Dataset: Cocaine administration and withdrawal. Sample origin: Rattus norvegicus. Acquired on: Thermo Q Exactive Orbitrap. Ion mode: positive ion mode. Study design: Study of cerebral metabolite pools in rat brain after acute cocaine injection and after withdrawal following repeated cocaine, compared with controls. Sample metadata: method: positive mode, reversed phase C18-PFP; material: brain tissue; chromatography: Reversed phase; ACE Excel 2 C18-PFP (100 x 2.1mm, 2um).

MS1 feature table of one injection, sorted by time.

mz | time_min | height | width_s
934.7 | 5.54 | 2.8e4 | 3
512.5 | 5.54 | 2.8e4 | 5
431.4 | 5.54 | 2.8e4 | 9
576.5 | 5.55 | 1.1e5 | 3
359.3 | 5.55 | 1.0e5 | 2
270.5 | 5.55 | 9.5e4 | 2
666.3 | 5.55 | 9.3e4 | 2
753.5 | 5.55 | 9.0e4 | 2
638.2 | 5.55 | 8.1e4 | 2
659.5 | 5.55 | 5.9e4 | 2
679.7 | 5.55 | 5.5e4 | 4
749.2 | 5.55 | 4.3e4 | 6
692.4 | 5.55 | 3.8e4 | 8
896.5 | 5.55 | 3.8e4 | 3
693.4 | 5.55 | 3.3e4 | 6
318.3 | 5.55 | 3.3e4 | 8
508.4 | 5.55 | 2.9e4 | 3
688.4 | 5.55 | 2.9e4 | 13
636.2 | 5.56 | 1.2e5 | 4
317.3 | 5.56 | 6.3e4 | 4
300.3 | 5.56 | 4.7e4 | 10
386.5 | 5.56 | 3.7e4 | 7
912.9 | 5.56 | 3.2e4 | 3
623.0 | 5.56 | 3.1e4 | 2
780.1 | 5.56 | 1.0e5 | 3
510.4 | 5.56 | 6.7e4 | 3
639.4 | 5.56 | 5.6e4 | 13
690.3 | 5.56 | 5.5e4 | 9
913.8 | 5.56 | 4.5e4 | 3
583.7 | 5.56 | 3.9e4 | 4
834.5 | 5.56 | 3.8e4 | 7
969.5 | 5.56 | 3.2e4 | 4
968.1 | 5.56 | 2.9e4 | 3
973.9 | 5.56 | 2.8e4 | 2
909.2 | 5.56 | 2.7e4 | 10
964.1 | 5.57 | 5.7e4 | 3
635.5 | 5.57 | 4.9e4 | 6
532.3 | 5.57 | 3.7e4 | 6
915.3 | 5.57 | 3.5e4 | 3
645.5 | 5.57 | 2.8e4 | 3
